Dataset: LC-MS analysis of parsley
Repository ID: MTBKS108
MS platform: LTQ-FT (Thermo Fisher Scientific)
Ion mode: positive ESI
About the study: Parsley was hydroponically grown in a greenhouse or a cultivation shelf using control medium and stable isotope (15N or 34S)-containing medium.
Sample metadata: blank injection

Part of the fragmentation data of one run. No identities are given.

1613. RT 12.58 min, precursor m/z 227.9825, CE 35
strong (>30%): 186.9059
medium (5-30%): 209.9837
weak (<5%): 191.2447 209.0056

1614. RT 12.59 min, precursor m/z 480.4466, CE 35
strong (>30%): 194.8844 259.8796 438.7619 443.4180 461.6819 462.9990 465.0757
medium (5-30%): 277.9655 377.0163 425.2072

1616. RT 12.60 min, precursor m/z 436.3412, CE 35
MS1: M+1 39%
strong (>30%): 391.0802
medium (5-30%): 390.2976
weak (<5%): 148.9647

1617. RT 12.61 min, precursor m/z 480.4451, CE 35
strong (>30%): 198.0320 225.9982 299.7670 301.1154 316.8799 355.1170 391.8902 417.1761 439.7678 462.5299 463.1897
medium (5-30%): 336.1793

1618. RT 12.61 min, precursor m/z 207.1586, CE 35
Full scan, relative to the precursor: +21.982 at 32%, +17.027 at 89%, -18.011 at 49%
strong (>30%): 132.9078 144.9953 150.9817
medium (5-30%): 88.9696 189.1425
weak (<5%): 100.9552 107.0820 119.0037 161.0469 165.9112 179.0587 190.9476 191.8190

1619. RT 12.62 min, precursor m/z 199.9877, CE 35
strong (>30%): 158.9778
medium (5-30%): 181.9901 183.0687
weak (<5%): 83.0765 83.9588 94.0255 97.9688 110.9712 176.8336

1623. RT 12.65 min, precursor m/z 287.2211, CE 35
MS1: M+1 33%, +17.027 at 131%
strong (>30%): 174.9791 199.0758 222.8810 225.0185 240.9917 268.7500 270.3347
medium (5-30%): 121.1168 149.1836 177.1347 187.0630 201.2421 228.7654 248.7567

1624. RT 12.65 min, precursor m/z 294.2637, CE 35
strong (>30%): 249.1152
weak (<5%): 172.8393 231.0101 252.8795 253.8586 276.0868

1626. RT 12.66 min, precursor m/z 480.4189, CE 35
strong (>30%): 421.2800 433.7940 437.1891 438.7741 444.7687 458.0366 465.9707
medium (5-30%): 385.7070

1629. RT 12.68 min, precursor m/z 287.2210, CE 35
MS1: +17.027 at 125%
strong (>30%): 174.9416 223.0753 224.9584 269.0632 270.0436
medium (5-30%): 124.8815 186.9454 188.9931 199.0616 231.0965 246.1246 248.9434 270.8654 275.7881

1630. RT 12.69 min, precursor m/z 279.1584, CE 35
strong (>30%): 204.8018
medium (5-30%): 149.0104 166.9370 237.9177 261.0568
weak (<5%): 221.2349 223.0595 237.1464 243.1624

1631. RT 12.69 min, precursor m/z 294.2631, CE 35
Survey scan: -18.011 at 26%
strong (>30%): 249.0911
medium (5-30%): 252.8965
weak (<5%): 276.0493

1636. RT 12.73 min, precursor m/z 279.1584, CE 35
strong (>30%): 148.9719 204.7849
medium (5-30%): 166.9020 237.8590 261.1901
weak (<5%): 201.0347 221.1686 233.1855 237.1252 250.9829 262.9962

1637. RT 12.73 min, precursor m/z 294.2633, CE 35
strong (>30%): 249.0525
medium (5-30%): 275.9157
weak (<5%): 252.9679

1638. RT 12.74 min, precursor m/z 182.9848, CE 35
strong (>30%): 104.9544 123.1059 165.0582
medium (5-30%): 88.9759 95.0207 109.0836 121.0202 124.9711 127.0777 137.1458 138.9469 147.1115 154.8766 171.2107

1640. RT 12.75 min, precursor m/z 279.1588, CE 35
strong (>30%): 204.9179
medium (5-30%): 148.9842 166.9582 204.2538 237.8435 261.1506
weak (<5%): 219.2024 243.2252 250.9872 263.1005

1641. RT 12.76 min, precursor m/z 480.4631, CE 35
strong (>30%): 195.2056 348.8388 434.0607 435.3677 456.9371
medium (5-30%): 189.1723 237.1328 325.9975 393.1846 436.6904 438.9120

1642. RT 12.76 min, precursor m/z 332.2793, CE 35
strong (>30%): 291.0290 313.9983
medium (5-30%): 137.1772 164.0772 197.8102 254.2982 255.9690 273.0320 285.7669 286.9871 292.0113 305.9351 309.9915 315.0888

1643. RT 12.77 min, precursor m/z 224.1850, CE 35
strong (>30%): 182.8937 207.1091
medium (5-30%): 177.8988 208.0551 210.0921
weak (<5%): 165.0707 204.0679

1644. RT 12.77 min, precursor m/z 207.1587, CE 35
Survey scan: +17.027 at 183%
strong (>30%): 133.0229 145.0443 151.0608
medium (5-30%): 89.0080 160.9913 189.1655
weak (<5%): 106.9271 166.0304 178.9936

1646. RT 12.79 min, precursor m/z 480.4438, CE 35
strong (>30%): 237.8968 285.8466 303.9901 383.9007 387.9442 406.8574 415.6796 427.2126 444.7995 451.3420 462.0630 471.7299
medium (5-30%): 396.0281 436.7912

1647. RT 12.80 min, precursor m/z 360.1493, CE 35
strong (>30%): 324.3199 325.0108 342.0128 342.8514
medium (5-30%): 180.0198 198.1718 306.9078 318.7659
weak (<5%): 178.9308 258.9155 267.1733 275.9644 288.6935 296.9223

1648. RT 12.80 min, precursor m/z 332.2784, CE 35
strong (>30%): 313.8871
medium (5-30%): 222.7945 255.0632 256.1488 268.9998 285.8663 287.9940 288.7775 290.8225 314.8951
weak (<5%): 273.2355 308.7749 317.2386 328.1606

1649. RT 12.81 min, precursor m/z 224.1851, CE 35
strong (>30%): 182.8640 207.1129
medium (5-30%): 206.1608 208.1212
weak (<5%): 177.8853 204.0915

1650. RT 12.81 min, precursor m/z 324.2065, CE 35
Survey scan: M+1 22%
strong (>30%): 268.1494 269.1187
weak (<5%): 213.1203 279.9625 307.0573

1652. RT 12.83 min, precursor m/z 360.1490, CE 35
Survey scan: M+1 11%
strong (>30%): 325.0825 342.6730
medium (5-30%): 258.8762 289.0743 306.8002 324.3269
weak (<5%): 126.9320 145.0117 162.9263 276.7064 313.8259

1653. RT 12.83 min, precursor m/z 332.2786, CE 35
strong (>30%): 313.8426
medium (5-30%): 111.0737 243.1873 272.1648 273.0921 287.0195 289.9763 290.9656 295.9501 314.9114 316.8607
weak (<5%): 209.1119 223.0686 297.3028

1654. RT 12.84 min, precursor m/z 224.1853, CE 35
strong (>30%): 182.8327 207.1389 208.0133
medium (5-30%): 200.8712 206.0831
weak (<5%): 177.0311 177.9814 179.1746

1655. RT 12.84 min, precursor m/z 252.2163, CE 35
strong (>30%): 207.1334 234.0549
medium (5-30%): 210.9295 229.0004 235.0348
weak (<5%): 151.0084 192.9700 196.0946 205.9118 236.8417

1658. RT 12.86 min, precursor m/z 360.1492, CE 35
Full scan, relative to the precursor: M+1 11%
strong (>30%): 324.2786 324.9754 342.8275
medium (5-30%): 180.0211 198.1069 288.9370 342.0492
weak (<5%): 127.0127 145.0489 232.9557 307.2465

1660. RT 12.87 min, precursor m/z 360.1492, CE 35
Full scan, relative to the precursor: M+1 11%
strong (>30%): 307.8233 319.9684 326.1709 342.9335 343.8321
medium (5-30%): 163.8605 180.9673 231.0079 258.0094 290.1951 301.8231 303.2347 342.2198 348.9171

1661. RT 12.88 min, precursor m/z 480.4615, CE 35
strong (>30%): 283.2487 299.9914 307.1566 317.2357 318.9630 390.8034 421.2239 427.4353 435.2314 442.6607 443.8889 451.0753 452.4462 462.0218

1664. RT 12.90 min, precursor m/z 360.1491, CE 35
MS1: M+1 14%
strong (>30%): 325.8894 343.3654 344.0872
medium (5-30%): 127.8674 144.9741 259.9797 277.3448 290.1588 307.3697 308.0253 314.8459 317.9676 319.7897 323.1880

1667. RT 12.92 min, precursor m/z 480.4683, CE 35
strong (>30%): 317.9189 387.9917 389.7030 434.1415 462.4334 464.9456
medium (5-30%): 301.0507 319.3061 393.1495 445.2077

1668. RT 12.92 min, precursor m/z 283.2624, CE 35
strong (>30%): 247.2078 265.3049
medium (5-30%): 94.9693 109.0674 120.9726 135.0006 148.9984 151.1264 163.1530 191.1637 241.2584 242.0388 264.7021 267.1282

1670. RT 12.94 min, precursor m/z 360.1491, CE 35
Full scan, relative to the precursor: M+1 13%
strong (>30%): 325.9391 343.8723
medium (5-30%): 181.1296 278.0063 325.0528 341.9456 342.9738
weak (<5%): 126.9935 198.1608 283.1018 289.9106 333.1339 337.0714 346.0078

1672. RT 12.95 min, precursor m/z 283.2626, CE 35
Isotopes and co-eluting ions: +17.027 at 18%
strong (>30%): 247.2097 265.3120
medium (5-30%): 94.8977 108.9611 121.0548 123.0594 135.0426 137.0164 149.0262 163.1292 165.0547 177.1396 241.1138 267.0674

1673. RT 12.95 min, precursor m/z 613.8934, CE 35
strong (>30%): 244.1525 269.9659 281.1421 358.1154 415.1909 479.0250 569.9387 596.4810

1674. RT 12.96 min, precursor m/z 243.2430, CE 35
strong (>30%): 198.1427 225.1066
medium (5-30%): 122.9981 135.1514 158.9965 183.0886 185.0011 186.9798 189.1697 200.0784 201.0329 201.9927 204.9713 207.2286

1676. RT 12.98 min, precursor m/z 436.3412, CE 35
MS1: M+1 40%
strong (>30%): 391.0437
weak (<5%): 148.9257

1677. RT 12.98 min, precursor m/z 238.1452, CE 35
strong (>30%): 167.1052 189.8340 192.9970 207.2495 207.8874
medium (5-30%): 156.0932 163.8729 166.0822 167.9604 175.0915 177.9327 178.9431 196.9070 219.9343

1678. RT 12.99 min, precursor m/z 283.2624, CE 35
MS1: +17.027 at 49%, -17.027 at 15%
strong (>30%): 247.2465 265.1930
medium (5-30%): 95.0011 109.0099 110.9664 121.0912 123.0445 135.0240 137.0248 149.0317 151.1152 163.1215 165.1505 267.1444

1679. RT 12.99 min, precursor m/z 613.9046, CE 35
strong (>30%): 415.2184 493.0025 559.0197 567.3953 578.1562 597.4927 598.8705

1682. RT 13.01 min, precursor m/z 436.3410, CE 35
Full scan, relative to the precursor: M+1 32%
strong (>30%): 390.9569
weak (<5%): 148.9819

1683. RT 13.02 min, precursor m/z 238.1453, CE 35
strong (>30%): 167.1132 189.9492 193.0175
medium (5-30%): 156.1238 163.9141 166.1016 168.1860 178.0124 196.0145 197.0249 220.0758
weak (<5%): 181.2036 214.7787 222.0605

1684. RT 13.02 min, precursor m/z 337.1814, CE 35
strong (>30%): 293.1393
medium (5-30%): 208.1207 264.3204 275.1465 293.9544 297.0196 303.1574 320.1571 321.2552
weak (<5%): 125.0189 267.2171 282.0618 296.3506 310.3269

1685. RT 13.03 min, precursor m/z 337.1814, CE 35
strong (>30%): 292.1827 318.9265
medium (5-30%): 164.9412 208.1936 220.9375 239.0129 290.9796 295.9875 301.0771 307.8959
weak (<5%): 222.0821 245.0392 317.0914 321.1698

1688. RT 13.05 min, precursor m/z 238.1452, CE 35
strong (>30%): 189.8849 193.0387 207.1106 207.7981
medium (5-30%): 163.8905 166.0744 167.0324 168.0384 177.9421 191.8360 196.9118 219.7841 221.1474
weak (<5%): 179.1292

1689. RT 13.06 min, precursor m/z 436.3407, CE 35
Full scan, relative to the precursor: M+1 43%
strong (>30%): 390.9971
medium (5-30%): 390.3594
weak (<5%): 149.0056 260.3124 278.9711 299.0656

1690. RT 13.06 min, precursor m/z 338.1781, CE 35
strong (>30%): 293.0496
medium (5-30%): 246.0749 275.1176 291.8915 296.9500 303.1662 309.7628 320.1299 321.2834
weak (<5%): 139.0169 148.9114 264.1838 270.1724 293.9900

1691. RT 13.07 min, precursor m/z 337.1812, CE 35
strong (>30%): 245.0857 291.8967
medium (5-30%): 221.0737 234.9777 239.0207 276.7855 284.0220 292.9268 295.0512 295.9931 309.6858 319.3872 320.1740 331.0444

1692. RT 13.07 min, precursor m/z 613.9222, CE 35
strong (>30%): 520.9791 566.1003 571.2344 597.5423
medium (5-30%): 299.0451 483.9888 596.8646

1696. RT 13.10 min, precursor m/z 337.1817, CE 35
strong (>30%): 292.1505 293.1074
medium (5-30%): 134.9317 246.1913 280.2316 303.2838 309.8216 319.9926 321.1326 323.1475
weak (<5%): 97.0546 279.0516 296.6801 317.1909

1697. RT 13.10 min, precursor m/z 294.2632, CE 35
strong (>30%): 249.0297
weak (<5%): 252.9809 275.9559

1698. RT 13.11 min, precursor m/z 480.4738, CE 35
strong (>30%): 282.0330 318.0101 319.0579 345.8490 388.2117 390.0398 412.1969 413.8472 415.9510 434.3342 444.8169 463.2644
medium (5-30%): 325.9857 462.1468

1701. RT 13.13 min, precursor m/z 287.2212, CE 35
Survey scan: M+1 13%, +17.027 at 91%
strong (>30%): 269.1156
medium (5-30%): 110.9871 124.9133 174.8095 186.9398 198.9118 213.0079 223.0942 224.9570 230.9550 245.2011 245.9747 270.0148 271.0477

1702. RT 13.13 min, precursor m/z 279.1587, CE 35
strong (>30%): 204.7649
medium (5-30%): 148.9461 167.0835 261.0378
weak (<5%): 94.8897 146.8580 221.1568 232.8929 235.1512

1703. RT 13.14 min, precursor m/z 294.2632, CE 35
strong (>30%): 248.9924

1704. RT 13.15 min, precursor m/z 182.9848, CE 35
strong (>30%): 141.8276
weak (<5%): 123.0105 165.0490

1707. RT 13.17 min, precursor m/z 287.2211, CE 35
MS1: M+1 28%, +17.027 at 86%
strong (>30%): 125.0571 175.0245 223.0698 225.0182 245.7833 269.2262
medium (5-30%): 111.0269 149.0962 163.0598 175.8444 185.0066 186.9305 199.1424 241.0761
